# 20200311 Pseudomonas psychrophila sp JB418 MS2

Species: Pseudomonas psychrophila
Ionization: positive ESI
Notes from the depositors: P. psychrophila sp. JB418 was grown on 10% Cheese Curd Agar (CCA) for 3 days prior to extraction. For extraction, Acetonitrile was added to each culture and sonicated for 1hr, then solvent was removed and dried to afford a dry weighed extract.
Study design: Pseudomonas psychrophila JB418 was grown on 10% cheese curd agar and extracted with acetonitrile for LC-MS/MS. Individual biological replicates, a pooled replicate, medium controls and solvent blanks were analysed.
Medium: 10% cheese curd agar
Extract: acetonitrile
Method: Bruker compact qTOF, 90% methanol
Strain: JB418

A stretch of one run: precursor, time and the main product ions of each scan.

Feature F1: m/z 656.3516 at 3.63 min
155.0792:1812
164.0724:1602
169.1126:1382
169.1367:3215
173.0924:1425
181.1008:5391
197.1282:2722
275.1076:3184
292.1277:10000
293.1324:2314
393.1645:1172
421.1770:4304
437.2235:1204
446.2897:1874
489.2623:1361
511.2888:1215
525.3086:1246
582.3358:4292

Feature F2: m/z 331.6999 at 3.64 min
155.1172:5918
166.0874:6831
171.1141:3154
175.1212:8032
183.1119:4602
183.1319:4163
199.1818:3479
200.1371:3479
209.1649:2406
218.1403:2651
237.1600:3105
253.1654:5981
280.1702:1968
288.2028:10000
305.1563:4065
306.1677:1951
322.1872:9644
323.1851:3318

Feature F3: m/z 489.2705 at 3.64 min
166.0876:1980
169.1328:7314
175.1204:2617
197.1329:2632
213.0870:2927
237.1268:2461
255.1087:1357
293.1501:1683
338.1390:2347
354.2057:1456
369.2331:4329
369.7329:2830
371.1880:1924
403.1765:2632
404.1820:1570
409.2122:1357
428.2640:10000
429.2776:1357

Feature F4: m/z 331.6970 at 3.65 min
155.1200:3750
166.0881:7188
175.1204:5654
183.1127:2744
185.1055:1746
199.1762:1433
200.1386:6030
201.1418:1501
206.1376:1501
253.1669:8887
270.1896:2477
280.1675:3042
288.2029:8286
289.2065:2363
305.1617:7075
314.6726:2576
322.1851:10000
323.1821:2424

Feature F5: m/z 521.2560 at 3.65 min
155.0866:2900
159.0980:2683
175.1162:2493
183.1443:3577
217.1382:7236
231.1358:2385
233.1289:3171
245.1367:5420
246.1260:3225
261.1293:10000
262.1276:2466
270.1221:5879
299.0564:4119
317.6617:6831
345.1821:2603
391.2091:3088
432.2689:2439
439.7326:3767

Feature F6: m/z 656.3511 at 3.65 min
145.0511:3264
147.0468:2063
155.0831:2610
169.1375:3494
181.0965:9683
183.1138:2295
202.1018:1937
245.1148:2715
292.1330:10000
421.1676:3999
441.6632:2063
446.2646:4316
446.2979:2190
446.7678:5054
510.7884:2106
511.2807:2042
582.3455:4358
583.3278:3433

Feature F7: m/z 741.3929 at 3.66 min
155.0863:2830
230.1135:9556
231.1130:2382
245.1256:2482
263.1478:3201
284.1618:2059
303.1478:2854
337.2310:5063
365.2206:6748
366.2221:2158
484.2878:10000
484.3940:2134
485.2868:2109
512.2816:6797
512.3370:3101
513.2813:3796
514.2939:3152
741.3835:3845

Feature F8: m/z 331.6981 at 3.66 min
155.1200:3643
166.0884:6494
175.1188:3396
183.1139:3499
185.1019:1364
199.1832:1821
200.1397:5381
237.1588:2234
253.1645:5659
263.1433:1456
270.1941:1860
280.1744:2052
288.2021:9189
305.1592:5439
306.1675:1451
314.6706:1909
322.1870:10000
323.1876:2062

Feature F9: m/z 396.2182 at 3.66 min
181.0615:4441
185.0990:2338
199.0709:2338
199.1784:1923
220.8659:1766
237.1494:2130
244.0999:2130
253.1642:2494
276.1779:1818
288.1996:1923
294.1396:6362
305.1474:2856
322.1823:10000
323.1829:2598
353.1532:2078
353.6747:2856
354.1529:1923
366.7739:2208

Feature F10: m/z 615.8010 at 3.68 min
151.0934:1583
166.0863:1633
175.1215:1600
195.0778:3000
200.0998:2084
209.0523:1566
226.1194:2117
244.1232:1616
279.1313:2483
335.1155:1633
435.2729:2200
492.2512:10000
492.7464:7100
493.2585:2467
498.2398:1866
507.2504:8184
507.7474:3850
508.2561:1533

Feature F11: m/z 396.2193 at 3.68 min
157.1123:1812
166.0866:1718
167.0560:1305
175.1161:1731
181.0599:1665
181.0837:1997
185.1047:1292
199.0748:1598
226.0869:2690
228.1352:1318
249.1673:1372
288.2039:1465
289.2131:1345
294.1436:6499
305.1619:3435
314.6750:1318
322.1877:10000
323.1829:1984

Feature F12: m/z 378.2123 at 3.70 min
171.1165:901
183.1106:825
197.1290:860
198.1284:3801
226.1219:10000
227.1446:783
229.1484:1008
230.1130:931
231.1747:914
253.1643:967
258.1109:1548
271.1795:700
327.1635:1174
338.1350:925
340.1441:765
355.1632:7524
356.1649:1542
357.1688:967

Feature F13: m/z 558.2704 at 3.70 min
185.1587:1234
190.1009:1234
216.1221:1248
227.1741:1984
322.1921:1997
352.4361:1387
418.7654:1345
426.2204:1761
435.2274:10000
435.7241:5493
436.2264:1969
436.7726:3550
441.2238:2581
450.2270:3037
450.7266:1707
450.7851:1401
459.2434:1622
550.3582:1567

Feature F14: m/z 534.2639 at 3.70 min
166.0473:2620
200.1374:3916
217.0769:1696
230.1571:1671
244.1302:1721
258.3044:1896
322.1964:2769
334.0971:2419
415.2494:2344
433.7365:1870
435.2790:4189
436.2236:2119
483.2402:3191
483.7549:4290
492.2448:10000
492.7599:1696
507.2572:5786
507.3083:1970

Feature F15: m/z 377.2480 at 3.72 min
147.1154:1835
171.1146:2028
185.1072:2119
197.1312:6304
198.1283:3201
201.1212:1376
225.1654:1431
226.1183:9897
227.1269:1467
253.1634:2834
253.1775:3000
258.1091:3047
260.2032:1936
265.1895:1331
327.1596:1532
355.1615:10000
356.1614:1678
357.1714:1467

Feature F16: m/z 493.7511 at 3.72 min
166.0874:1056
179.0761:1525
219.1111:1296
244.1265:1083
279.1400:2098
306.1728:1123
314.6764:1163
322.1786:2125
370.7066:10000
371.2059:4919
376.7197:2273
377.1968:1458
385.7066:3127
386.7100:1123
403.7500:1216
435.2638:1779
435.2906:1698
491.1953:1096

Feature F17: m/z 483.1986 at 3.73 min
167.1166:2160
183.1551:4659
187.1101:7109
211.1431:4271
215.1422:10000
217.1467:2317
268.1775:2604
297.0920:2447
312.2000:2500
316.1832:2968
350.6547:2317
353.1186:3046
368.1520:3384
391.2437:2239
475.2037:2187
480.7129:4529
481.2109:2681
481.2620:2317

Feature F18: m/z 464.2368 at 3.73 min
147.0428:2262
156.0789:8228
183.1481:3240
217.1335:10000
225.0402:2159
233.1246:5298
245.1269:3625
261.1235:4011
262.1242:2417
302.1338:2468
337.2233:2083
363.1852:2159
365.2082:5142
365.2403:2134
375.2281:2520
382.7041:3831
408.1944:2108
423.2221:2751

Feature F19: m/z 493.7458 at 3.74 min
166.0944:1613
183.1131:1957
207.1118:1830
280.1777:1920
294.1714:2174
297.1837:2137
314.6711:1631
362.1898:1758
368.1965:2319
370.7010:10000
371.2114:9092
371.6982:1631
374.7020:1631
376.7159:2065
385.7131:1740
386.2099:2717
405.7386:2664
435.2805:5034

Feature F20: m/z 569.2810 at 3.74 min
153.9851:1292
182.0006:1342
183.1501:1259
226.1177:2732
230.1148:6011
231.1171:1953
237.0699:1639
241.2112:1259
245.1882:3296
287.1940:7188
323.1945:10000
324.2103:1755
339.2219:1987
339.2558:1821
366.0407:1572
371.2035:1375
442.1693:1953
468.2382:1871

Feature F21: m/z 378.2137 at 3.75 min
147.1151:864
153.1006:870
167.0844:905
171.1159:997
183.1121:835
197.1274:1171
198.1261:3628
201.1243:986
226.1193:10000
230.1129:875
253.1588:1044
258.1046:1733
268.1656:1038
327.1636:1605
339.1528:858
355.1576:6353
356.1626:1763
357.1720:898

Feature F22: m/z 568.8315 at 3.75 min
169.1333:685
213.0863:971
226.1245:1289
230.1143:10000
231.1151:1788
245.1875:1602
256.1083:1755
287.1964:5288
323.2012:2325
353.2017:889
365.0258:768
366.0285:663
371.2224:982
389.2187:850
405.1765:642
439.7354:626
459.2204:746
468.2452:626

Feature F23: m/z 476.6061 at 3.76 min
175.1287:2224
230.1161:6343
237.0818:1799
253.1632:2186
287.1402:2089
322.1144:1780
322.1816:2708
397.6753:2147
413.0281:1702
426.7307:1915
432.1322:5493
435.2312:10000
435.7316:3328
441.7266:2263
450.2289:3870
450.7426:1702
459.2367:2476
459.7438:1818

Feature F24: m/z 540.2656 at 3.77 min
166.0499:1802
167.0805:1820
167.1157:1654
187.0879:1838
215.1400:1802
221.1273:6821
226.1209:2666
231.1732:4319
249.1310:2372
251.1380:4431
279.1296:1691
302.1492:4412
355.1588:10000
399.1498:2224
454.2309:3677
455.2327:1672
504.2182:1672
505.2410:1912

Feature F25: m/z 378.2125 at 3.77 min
153.0999:716
171.1157:1381
183.1158:884
197.1708:581
198.1240:3354
199.1324:774
226.1194:10000
227.1190:1716
230.1184:929
243.1472:658
258.1127:1697
268.1617:620
294.1742:632
327.1592:2303
338.1289:1213
355.1613:9023
356.1696:1993
357.1740:613

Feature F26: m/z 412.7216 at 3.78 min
166.0385:3743
166.0847:8203
175.1201:5332
205.0692:3999
253.1617:3896
270.1978:4409
279.1708:4255
294.1680:5283
306.1607:3948
311.6715:3999
314.6781:7437
315.1696:6309
322.1836:10000
323.1891:3948
326.1620:3794
362.1953:4102
365.2001:3845
370.7063:6411

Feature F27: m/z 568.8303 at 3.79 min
169.1332:659
198.1189:1030
213.0847:972
226.1235:809
230.1129:10000
231.1175:1078
231.1691:722
256.1077:1794
287.1990:934
365.0270:967
366.0440:765
367.0212:707
368.0280:837
405.1828:674
411.1855:770
444.1753:568
450.6817:525
459.1800:1155

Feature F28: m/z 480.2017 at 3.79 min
183.1543:1545
215.1432:10000
269.0377:1842
280.9886:1411
350.1573:2615
351.1607:1531
367.2118:2437
394.0390:1516
412.0541:2986
413.6883:1620
435.2700:1783
435.3059:1649
435.7385:1664
441.6792:1382
448.1800:1338
462.2016:1798
462.6863:2793
471.1837:1442

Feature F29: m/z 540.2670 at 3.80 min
145.0519:3054
174.0725:2217
198.1292:2247
221.1281:5884
226.1235:2922
230.1204:1511
231.1706:4912
251.1375:3994
252.1426:2318
279.1309:1716
302.1425:4495
317.1466:4004
337.6750:1553
355.1614:10000
356.1649:1930
399.1602:1593
454.2349:5493
504.2394:1992

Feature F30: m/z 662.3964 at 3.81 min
155.1203:1906
183.1168:940
183.1546:813
200.1422:2151
201.1454:770
228.1343:3091
230.1196:948
244.1268:830
305.1668:1727
323.2151:957
328.1619:830
418.2360:906
497.3411:838
515.3306:2405
515.3763:1278
516.3423:1160
645.3726:914
662.4052:10000
